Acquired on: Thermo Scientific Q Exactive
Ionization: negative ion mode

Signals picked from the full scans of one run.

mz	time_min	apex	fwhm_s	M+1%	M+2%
118.970	17.77	9.6e5	22	-	-
669.479	17.77	7.0e5	5	-	-
881.972	17.77	6.0e5	3	-	-
973.028	17.77	5.9e5	10	-	-
673.028	17.77	5.4e5	2	-	-
554.040	17.77	4.0e5	3	-	-
157.054	17.77	3.2e5	3	-	-
305.231	17.78	6.3e5	4	-	-
223.150	17.78	6.2e5	2	-	-
101.061	17.78	4.3e5	2	-	-
846.532	17.78	3.2e5	8	-	-
142.322	17.78	2.9e5	3	-	-
387.268	17.79	1.7e6	4	8	-
727.521	17.79	1.5e6	14	-	-
469.351	17.79	8.3e5	4	-	-
551.444	17.79	5.1e5	4	-	-
956.488	17.79	4.3e5	6	-	-
905.011	17.79	3.9e5	3	-	-
687.522	17.79	3.7e5	2	-	-
619.020	17.79	3.1e5	4	-	-
767.983	17.79	2.5e5	2	-	-
127.997	17.79	1.4e6	1	-	-
768.522	17.79	1.4e6	21	-	-
787.988	17.79	1.2e6	6	-	-
838.043	17.79	1.2e6	17	-	-
616.998	17.79	5.9e5	2	-	-
981.015	17.79	4.6e5	4	-	-
766.955	17.79	3.1e5	2	-	-
959.977	17.79	2.7e5	2	-	-
142.326	17.79	2.2e5	5	-	-
805.028	17.80	7.6e5	6	-	-
562.972	17.80	5.0e5	3	-	-
792.482	17.80	4.9e5	3	-	-
387.317	17.80	4.9e5	5	-	-
887.031	17.80	4.4e5	6	84	-
633.538	17.80	3.3e5	3	-	-
595.492	17.80	2.7e5	5	-	-
223.147	17.80	9.4e5	30	-	-
715.540	17.80	7.5e5	4	-	-
687.021	17.80	6.3e5	2	-	-
863.006	17.80	4.6e5	3	-	-
645.517	17.81	1.6e6	29	-	-
305.227	17.81	8.0e5	7	-	-
390.034	17.81	6.0e5	6	-	-
932.528	17.81	5.6e5	7	-	-
961.549	17.81	3.4e5	2	-	-
604.475	17.81	3.2e5	5	-	-
263.149	17.81	3.0e5	5	-	-
127.997	17.81	1.2e6	2	-	-
850.525	17.81	8.9e5	7	-	-
728.022	17.81	7.7e5	3	-	-
920.046	17.81	6.4e5	5	-	-
554.015	17.81	4.5e5	7	-	-
928.533	17.81	3.8e5	3	-	-
776.008	17.82	1.5e6	18	53	-
809.523	17.82	1.0e6	7	-	-
870.493	17.82	5.2e5	9	-	-
911.494	17.82	4.2e5	2	105	-
522.011	17.82	3.2e5	2	-	-
616.497	17.82	1.7e6	40	-	-
694.005	17.82	1.5e6	5	-	-
891.025	17.82	1.3e6	4	26	-
674.038	17.82	1.0e6	17	-	-
651.012	17.82	8.3e5	19	-	-
932.026	17.82	7.6e5	8	-	-
676.965	17.82	7.3e5	6	-	-
646.018	17.82	6.9e5	5	-	-
733.014	17.82	6.0e5	14	-	-
759.469	17.82	4.8e5	3	-	-
823.010	17.82	4.1e5	3	-	-
940.515	17.82	4.0e5	5	-	-
471.985	17.82	3.7e5	1	-	-
386.783	17.83	1.7e6	5	10	-
850.024	17.83	1.5e6	26	-	-
817.009	17.83	1.1e6	17	59	-
986.011	17.83	9.3e5	15	-	-
468.708	17.83	8.1e5	2	-	-
944.508	17.83	5.4e5	4	-	-
550.618	17.83	4.0e5	4	-	-
542.480	17.83	3.3e5	2	-	-
222.895	17.83	8.9e5	5	-	-
838.545	17.83	7.2e5	3	-	-
788.491	17.83	6.9e5	4	-	-
824.996	17.83	5.9e5	4	-	-
685.977	17.83	5.2e5	2	-	-
881.972	17.83	5.1e5	2	-	-
967.968	17.83	3.1e5	3	-	-
364.978	17.83	2.5e5	3	-	-
828.990	17.84	1.4e6	21	-	-
653.003	17.84	1.3e6	16	-	-
624.484	17.84	8.0e5	5	-	-
223.149	17.84	7.6e5	6	-	-
799.969	17.84	7.2e5	4	-	-
682.025	17.84	4.4e5	4	-	-
822.981	17.84	4.0e5	2	-	-
774.977	17.84	3.4e5	2	-	-
677.465	17.84	3.2e5	5	-	-
978.024	17.84	2.8e5	2	-	-
705.986	17.84	1.9e6	6	25	-
899.013	17.84	9.0e5	2	-	-
